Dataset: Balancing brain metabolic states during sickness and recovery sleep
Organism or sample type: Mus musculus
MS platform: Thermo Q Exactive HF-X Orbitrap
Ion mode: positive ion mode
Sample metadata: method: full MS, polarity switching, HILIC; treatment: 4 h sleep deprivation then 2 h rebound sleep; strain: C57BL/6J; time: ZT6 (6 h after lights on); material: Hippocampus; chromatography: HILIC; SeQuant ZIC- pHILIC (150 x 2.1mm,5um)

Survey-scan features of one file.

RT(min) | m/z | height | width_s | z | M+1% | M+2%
10.85 | 98.9841 | 9.7e6 | 10 | - | - | -
10.85 | 280.9934 | 8.6e6 | 19 | 1 | 10 | 17
10.87 | 176.9711 | 1.0e9 | 19 | 1 | 0 | 1
10.87 | 352.9346 | 5.6e8 | 12 | 1 | 2 | 2
10.87 | 193.9977 | 4.2e8 | 20 | - | - | -
10.87 | 528.8986 | 8.4e7 | 11 | 1 | 4 | 4
10.87 | 158.9606 | 3.1e7 | 17 | - | - | -
10.87 | 199.9871 | 1.7e7 | 16 | - | - | -
10.87 | 177.9744 | 1.2e7 | 18 | - | - | -
10.87 | 369.9612 | 9.3e6 | 14 | - | - | -
10.87 | 880.8259 | 6.8e6 | 14 | 1 | 12 | 9
10.89 | 217.9976 | 5.1e7 | 20 | - | - | -
10.89 | 704.8622 | 2.1e7 | 12 | 1 | 6 | 5
10.93 | 176.9668 | 8.3e6 | 18 | - | - | -
10.96 | 307.0828 | 1.0e7 | 9 | 2 | 22 | -
11.02 | 114.0913 | 9.4e6 | 14 | - | - | -
11.09 | 88.0756 | 7.5e6 | 9 | - | - | -
11.15 | 104.1069 | 1.6e7 | 4 | - | - | -
11.20 | 104.1069 | 1.0e8 | 4 | 1 | 3 | -
11.22 | 88.0756 | 7.7e6 | 8 | - | - | -
11.30 | 149.0233 | 6.9e6 | 21 | - | - | -
11.32 | 105.1103 | 1.6e7 | 11 | 1 | 2 | -
11.34 | 104.1069 | 2.4e8 | 7 | 1 | 0 | -
11.41 | 88.0756 | 7.0e6 | 4 | - | - | -
11.45 | 210.0607 | 1.1e7 | 10 | 1 | 6 | 3
11.47 | 114.0913 | 8.7e6 | 23 | - | - | -
11.48 | 88.0756 | 6.9e6 | 6 | - | - | -
11.54 | 149.0233 | 6.9e6 | 9 | - | - | -
11.56 | 322.9924 | 1.6e7 | 8 | 1 | 7 | 2
11.56 | 341.0030 | 6.6e6 | 9 | 1 | 7 | 2
11.58 | 88.0757 | 7.4e6 | 11 | - | - | -
11.93 | 114.0913 | 8.8e6 | 39 | - | - | -
11.93 | 88.0756 | 7.5e6 | 22 | - | - | -
11.99 | 217.9977 | 1.2e7 | 26 | - | - | -
12.01 | 118.0862 | 7.5e6 | 51 | - | - | -
12.23 | 189.1597 | 3.6e7 | 11 | 1 | 0 | 1
12.25 | 114.0913 | 9.5e6 | 12 | - | - | -
12.25 | 88.0756 | 9.1e6 | 22 | - | - | -
12.27 | 118.0862 | 6.9e6 | 17 | - | - | -
12.40 | 114.0913 | 9.0e6 | 13 | - | - | -
12.46 | 217.9977 | 9.0e6 | 8 | - | - | -
12.47 | 118.0862 | 7.1e6 | 7 | - | - | -
12.55 | 217.9976 | 8.1e6 | 6 | - | - | -
12.55 | 118.0862 | 6.9e6 | 40 | - | - | -
12.72 | 114.0913 | 8.3e6 | 18 | - | - | -
12.75 | 217.9977 | 7.2e6 | 20 | - | - | -
12.79 | 88.0756 | 6.8e6 | 21 | - | - | -
12.87 | 246.1810 | 1.3e7 | 12 | 1 | 10 | -
12.89 | 161.1284 | 9.5e6 | 9 | 1 | 6 | -
12.98 | 88.0756 | 6.7e6 | 9 | - | - | -
13.11 | 176.9711 | 1.2e8 | 26 | - | - | -
13.15 | 132.0767 | 6.6e6 | 9 | - | - | -
13.24 | 114.0913 | 7.8e6 | 8 | - | - | -
13.35 | 217.9977 | 7.4e6 | 34 | - | - | -
13.43 | 132.0767 | 8.9e6 | 4 | - | - | -
13.47 | 147.1127 | 1.4e7 | 6 | - | - | -
13.50 | 212.0950 | 6.2e7 | 162 | - | - | -
13.56 | 114.0913 | 8.0e6 | 11 | - | - | -
13.67 | 114.0913 | 8.6e6 | 18 | - | - | -
13.67 | 88.0756 | 6.8e6 | 12 | - | - | -
13.67 | 217.9976 | 6.7e6 | 6 | - | - | -
13.69 | 176.9711 | 1.1e8 | 135 | - | - | -
13.69 | 257.9325 | 9.6e6 | 6 | - | - | -
13.82 | 118.0862 | 7.6e6 | 40 | - | - | -
13.84 | 337.8986 | 1.0e7 | 10 | - | - | -
13.95 | 175.1190 | 4.5e7 | 13 | 1 | 6 | -
13.95 | 88.0756 | 7.3e6 | 22 | - | - | -
13.97 | 185.1271 | 2.5e7 | 12 | 1 | 1 | -
14.03 | 132.0767 | 1.0e7 | 4 | - | - | -
14.14 | 88.0756 | 8.3e6 | 8 | - | - | -
14.16 | 114.0913 | 8.3e6 | 9 | - | - | -
14.16 | 118.0862 | 7.3e6 | 52 | - | - | -
14.25 | 88.0756 | 7.5e6 | 13 | - | - | -
14.42 | 114.0913 | 9.2e6 | 24 | - | - | -
14.50 | 88.0756 | 7.0e6 | 9 | - | - | -
14.59 | 88.0756 | 7.0e6 | 7 | - | - | -
14.78 | 88.0756 | 7.3e6 | 15 | - | - | -
14.85 | 118.0862 | 7.0e6 | 21 | - | - | -
14.93 | 114.0913 | 9.0e6 | 17 | - | - | -
14.93 | 88.0756 | 7.4e6 | 8 | - | - | -
15.04 | 88.0756 | 7.2e6 | 9 | - | - | -
15.19 | 88.0757 | 7.9e6 | 7 | - | - | -
15.19 | 118.0862 | 7.8e6 | 19 | - | - | -
15.21 | 114.0913 | 9.5e6 | 19 | - | - | -
15.56 | 114.0913 | 9.1e6 | 15 | - | - | -
15.56 | 88.0756 | 7.5e6 | 10 | - | - | -
15.56 | 149.0233 | 7.1e6 | 258 | - | - | -
15.70 | 374.9167 | 7.9e6 | 9 | 1 | 2 | 2
15.71 | 118.0862 | 7.2e6 | 10 | - | - | -
15.73 | 198.9532 | 2.2e7 | 28 | 1 | 1 | 1
15.75 | 114.0914 | 8.5e6 | 18 | - | - | -
15.79 | 128.9535 | 2.5e7 | 5 | - | - | -
15.90 | 88.0757 | 7.6e6 | 17 | - | - | -
15.92 | 128.9534 | 2.3e8 | 3 | - | - | -
15.96 | 128.9534 | 3.3e8 | 8 | 1 | 1 | 1
15.96 | 234.9177 | 6.4e7 | 7 | 1 | 2 | 1
15.96 | 220.9351 | 1.3e7 | 24 | - | - | -
15.96 | 242.9170 | 1.0e7 | 22 | - | - | -
15.98 | 168.9460 | 6.8e7 | 12 | 1 | 1 | 1
15.98 | 274.9101 | 4.5e7 | 11 | 1 | 2 | 1
15.98 | 340.8818 | 2.6e7 | 11 | 1 | 3 | 2
15.98 | 380.8742 | 1.5e7 | 11 | 1 | 4 | 2
15.98 | 446.8459 | 1.1e7 | 11 | 1 | 4 | 3
15.98 | 274.9358 | 9.1e6 | 12 | 1 | 4 | -
15.98 | 296.9179 | 8.7e6 | 11 | 1 | 3 | 2
15.98 | 318.8999 | 8.4e6 | 10 | 1 | 3 | -
16.00 | 128.9534 | 3.2e8 | 8 | 1 | 1 | 1
16.03 | 144.9274 | 2.1e7 | 4 | - | - | -
16.03 | 88.0757 | 7.3e6 | 9 | - | - | -
16.07 | 212.0950 | 1.3e7 | 7 | - | - | -
16.07 | 184.9200 | 9.4e6 | 4 | - | - | -
16.07 | 250.8916 | 8.4e6 | 4 | - | - | -
16.07 | 193.9978 | 7.4e6 | 8 | - | - | -
16.13 | 144.9275 | 5.2e7 | 4 | 1 | 1 | 7
16.13 | 114.0914 | 8.1e6 | 13 | - | - | -
16.13 | 88.0757 | 7.1e6 | 7 | - | - | -
16.14 | 78.9556 | 1.6e7 | 9 | - | - | -
16.14 | 94.9296 | 1.4e7 | 3 | - | - | -
16.16 | 200.8939 | 7.2e6 | 6 | - | - | -
16.18 | 160.9014 | 4.8e7 | 8 | 1 | 1 | 14
16.18 | 94.9296 | 3.7e7 | 3 | - | - | -
16.22 | 94.9296 | 7.3e7 | 7 | - | - | -
16.26 | 176.8753 | 1.0e8 | 11 | 1 | 1 | 22
16.26 | 96.9277 | 1.3e7 | 10 | - | - | -
16.26 | 138.9195 | 8.7e6 | 12 | 1 | 1 | 14
16.26 | 88.0757 | 7.3e6 | 6 | - | - | -
16.26 | 252.8828 | 7.1e6 | 21 | - | - | -
16.28 | 314.7872 | 9.0e6 | 10 | 1 | 2 | 32
16.28 | 250.0509 | 8.1e6 | 24 | 1 | 6 | 2
16.28 | 149.0234 | 6.7e6 | 17 | - | - | -
16.31 | 94.9296 | 7.4e7 | 7 | - | - | -
16.37 | 114.0914 | 8.5e6 | 15 | - | - | -
16.37 | 88.0757 | 7.1e6 | 8 | - | - | -
16.43 | 212.0951 | 2.2e7 | 21 | - | - | -
16.43 | 193.9978 | 1.6e7 | 21 | - | - | -
16.52 | 214.9270 | 1.0e7 | 48 | 1 | 1 | -
16.61 | 114.0913 | 8.8e6 | 14 | - | - | -
16.61 | 88.0757 | 7.4e6 | 11 | - | - | -
16.65 | 212.0950 | 4.3e7 | 14 | - | - | -
16.65 | 193.9978 | 2.8e7 | 14 | - | - | -
16.73 | 198.9531 | 1.2e7 | 127 | - | - | -
16.80 | 88.0757 | 8.4e6 | 14 | - | - | -
16.84 | 114.0913 | 1.0e7 | 10 | - | - | -
16.97 | 114.0913 | 9.0e6 | 6 | - | - | -
17.08 | 114.0913 | 9.3e6 | 14 | - | - | -
17.08 | 88.0756 | 8.2e6 | 12 | - | - | -
17.10 | 193.9978 | 3.3e7 | 143 | - | - | -
17.14 | 176.9712 | 8.2e7 | 64 | - | - | -
17.33 | 88.0757 | 8.1e6 | 19 | - | - | -
17.52 | 114.0913 | 9.0e6 | 18 | - | - | -
17.72 | 88.0757 | 8.3e6 | 16 | - | - | -
17.82 | 114.0913 | 8.1e6 | 11 | - | - | -
17.89 | 118.0862 | 6.6e6 | 34 | - | - | -
17.91 | 114.0913 | 9.2e6 | 9 | - | - | -
18.08 | 528.8987 | 7.3e6 | 132 | - | - | -
18.23 | 88.0756 | 8.6e6 | 16 | - | - | -
18.31 | 114.0913 | 8.9e6 | 7 | - | - | -
18.38 | 88.0756 | 9.4e6 | 9 | - | - | -
18.38 | 114.0913 | 9.2e6 | 8 | - | - | -
18.68 | 212.0950 | 5.9e7 | 155 | 1 | 7 | 4
18.70 | 118.0861 | 6.5e6 | 12 | - | - | -
18.78 | 352.9347 | 4.3e7 | 140 | - | - | -
18.83 | 88.0756 | 8.1e6 | 20 | - | - | -
19.13 | 114.0914 | 7.9e6 | 8 | - | - | -
19.29 | 149.0233 | 1.0e7 | 73 | - | - | -
19.30 | 338.3414 | 8.6e6 | 8 | 1 | 23 | 2
19.30 | 516.4257 | 8.3e6 | 9 | 1 | 28 | 4
19.38 | 114.0914 | 8.4e6 | 17 | - | - | -
19.46 | 114.0914 | 7.7e6 | 5 | - | - | -
19.59 | 114.0914 | 8.0e6 | 7 | - | - | -
19.86 | 88.0756 | 6.7e6 | 10 | - | - | -
20.17 | 114.0913 | 8.0e6 | 6 | - | - | -
20.26 | 114.0913 | 8.0e6 | 7 | - | - | -
20.40 | 128.1070 | 6.6e6 | 8 | - | - | -
20.67 | 114.0913 | 8.0e6 | 15 | - | - | -
20.70 | 128.1070 | 7.5e6 | 8 | - | - | -
20.99 | 114.0913 | 7.3e6 | 10 | - | - | -
20.99 | 124.0870 | 7.3e6 | 5 | - | - | -
21.03 | 128.1069 | 7.7e6 | 5 | - | - | -
21.07 | 128.1069 | 8.5e6 | 15 | - | - | -
21.11 | 114.0913 | 8.0e6 | 17 | - | - | -
21.24 | 124.0869 | 8.8e6 | 17 | - | - | -
21.47 | 124.0870 | 8.9e6 | 18 | - | - | -
21.47 | 114.0913 | 8.0e6 | 18 | - | - | -
21.49 | 128.1070 | 7.8e6 | 7 | - | - | -
21.58 | 114.0913 | 7.8e6 | 11 | - | - | -
21.66 | 124.0869 | 8.7e6 | 13 | - | - | -
21.68 | 114.0914 | 7.2e6 | 8 | - | - | -
21.78 | 114.0913 | 8.0e6 | 26 | - | - | -
21.79 | 124.0870 | 8.0e6 | 7 | - | - | -
21.91 | 114.0913 | 7.2e6 | 7 | - | - | -
21.93 | 128.1069 | 8.9e6 | 13 | - | - | -
21.97 | 124.0869 | 8.5e6 | 23 | - | - | -
22.16 | 128.1069 | 8.1e6 | 30 | - | - | -
22.20 | 114.0913 | 7.6e6 | 11 | - | - | -
22.29 | 88.0756 | 6.8e6 | 25 | - | - | -
22.45 | 124.0869 | 8.4e6 | 8 | - | - | -
22.45 | 114.0913 | 8.2e6 | 19 | - | - | -
22.54 | 124.0870 | 7.8e6 | 5 | - | - | -
22.60 | 128.1070 | 8.9e6 | 7 | - | - | -
22.60 | 124.0869 | 8.5e6 | 6 | - | - | -
22.62 | 114.0913 | 7.1e6 | 7 | - | - | -
22.67 | 124.0870 | 7.9e6 | 9 | - | - | -
22.83 | 124.0869 | 8.2e6 | 21 | - | - | -
22.87 | 114.0914 | 7.4e6 | 7 | - | - | -
23.08 | 124.0869 | 7.8e6 | 6 | - | - | -
23.31 | 114.0913 | 7.5e6 | 19 | - | - | -
23.50 | 124.0869 | 8.2e6 | 8 | - | - | -
23.55 | 128.1069 | 8.4e6 | 9 | - | - | -
23.63 | 128.1069 | 7.7e6 | 5 | - | - | -
23.65 | 124.0869 | 8.7e6 | 10 | - | - | -
23.65 | 114.0913 | 7.9e6 | 14 | - | - | -
23.99 | 114.0913 | 7.7e6 | 15 | - | - | -
24.07 | 128.1069 | 8.1e6 | 8 | - | - | -
24.07 | 124.0869 | 8.1e6 | 7 | - | - | -
24.39 | 114.0913 | 8.0e6 | 7 | - | - | -
24.41 | 128.1069 | 9.4e6 | 34 | - | - | -
24.55 | 124.0869 | 8.3e6 | 14 | - | - | -
24.55 | 88.0756 | 6.7e6 | 31 | - | - | -
24.70 | 114.0913 | 8.2e6 | 7 | - | - | -
24.70 | 88.0756 | 6.6e6 | 6 | - | - | -
24.76 | 124.0870 | 8.0e6 | 8 | - | - | -
24.83 | 128.1069 | 9.1e6 | 27 | - | - | -
24.85 | 124.0869 | 9.2e6 | 9 | - | - | -
24.85 | 114.0913 | 8.9e6 | 13 | - | - | -
25.06 | 88.0757 | 6.7e6 | 16 | - | - | -
25.12 | 124.0870 | 8.1e6 | 8 | - | - | -
25.50 | 88.0757 | 7.1e6 | 18 | - | - | -
25.52 | 114.0913 | 8.9e6 | 10 | - | - | -
25.59 | 124.0869 | 9.4e6 | 13 | - | - | -
25.67 | 88.0757 | 6.6e6 | 8 | - | - | -
25.78 | 212.0950 | 2.7e7 | 195 | - | - | -
25.80 | 88.0757 | 6.9e6 | 9 | - | - | -
25.86 | 114.0914 | 8.2e6 | 7 | - | - | -
25.88 | 128.1070 | 9.0e6 | 7 | - | - | -
25.88 | 88.0757 | 7.0e6 | 8 | - | - | -
25.94 | 124.0869 | 1.0e7 | 8 | - | - | -
25.94 | 114.0913 | 9.2e6 | 22 | - | - | -
25.96 | 128.1069 | 9.3e6 | 7 | - | - | -
